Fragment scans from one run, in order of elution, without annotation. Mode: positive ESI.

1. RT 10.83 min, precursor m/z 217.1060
peak 107.9444 27,
peak 109.9423 27,
peak 135.9394 22,
peak 136.9472 93,
peak 137.9373 22,
peak 138.9451 100

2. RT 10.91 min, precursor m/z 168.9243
peak 100.0755 9,
peak 112.0756 7,
peak 120.0237 55,
peak 123.0803 12,
peak 125.9737 100,
peak 126.0553 8,
peak 127.0389 16,
peak 136.0632 46,
peak 139.9529 9,
peak 140.9532 7,
peak 150.9151 7,
peak 151.0501 7,
peak 151.0752 13,
peak 168.9250 100

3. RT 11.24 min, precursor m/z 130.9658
peak 112.9558 100,
peak 120.0235 16,
peak 130.9664 59

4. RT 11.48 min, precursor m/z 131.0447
peak 89.9398 3,
peak 112.9558 100,
peak 120.0235 18

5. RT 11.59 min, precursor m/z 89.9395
peak 59.9952 4,
peak 65.0825 4,
peak 66.0980 5,
peak 68.9935 10,
peak 72.9860 4,
peak 77.9987 100,
peak 78.9988 13,
peak 82.9965 46,
peak 87.0040 62,
peak 88.0042 18

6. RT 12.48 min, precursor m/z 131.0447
peak 89.9398 3,
peak 112.9559 100,
peak 120.0237 18

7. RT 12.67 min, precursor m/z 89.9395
peak 53.8917 6,
peak 56.0083 6,
peak 68.9934 15,
peak 77.9987 91,
peak 78.9988 20,
peak 82.9965 60,
peak 87.0040 100,
peak 88.0042 18

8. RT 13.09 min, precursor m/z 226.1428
peak 100.1120 25,
peak 105.9347 5,
peak 119.9508 4,
peak 120.0236 32,
peak 120.9650 4,
peak 123.9457 4,
peak 147.9496 3,
peak 188.2418 3,
peak 209.1650 100

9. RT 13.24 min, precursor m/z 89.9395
peak 51.0663 5,
peak 68.9933 16,
peak 72.0441 7,
peak 77.0299 7,
peak 77.9987 100,
peak 78.9986 16,
peak 81.0316 5,
peak 82.9964 39,
peak 83.9578 6,
peak 87.0039 50,
peak 88.0040 17

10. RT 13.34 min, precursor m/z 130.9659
peak 112.9558 100,
peak 120.0235 13,
peak 130.9664 65

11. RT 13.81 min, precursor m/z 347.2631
peak 120.0237 81,
peak 241.0042 6,
peak 249.8726 100,
peak 254.0435 5,
peak 259.1653 72,
peak 265.8451 10,
peak 265.8687 33,
peak 266.8523 16,
peak 267.8423 15,
peak 267.8666 60,
peak 267.8833 62,
peak 268.8510 36,
peak 311.2277 4,
peak 329.8406 9

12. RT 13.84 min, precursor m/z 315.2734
peak 120.0236 58,
peak 217.0510 7,
peak 227.1755 33,
peak 233.1270 14,
peak 240.9679 9,
peak 241.0035 100,
peak 252.8281 33,
peak 270.8387 39,
peak 287.8326 5,
peak 288.8499 7,
peak 297.8973 6

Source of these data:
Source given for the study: environmental samples
MS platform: LTQ Orbitrap Velos Pro
Sample: health: hydraulic fracturing unimpacted; microcosm type: abiotic; setting: East Elk stream; material: stream water; treatment: DBNPA biocide; time: day 21
Dataset: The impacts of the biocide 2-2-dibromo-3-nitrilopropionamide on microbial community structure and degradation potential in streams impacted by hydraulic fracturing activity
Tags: DBNPA, small molecule, bromine, stream water, fracking, metabolite
MassIVE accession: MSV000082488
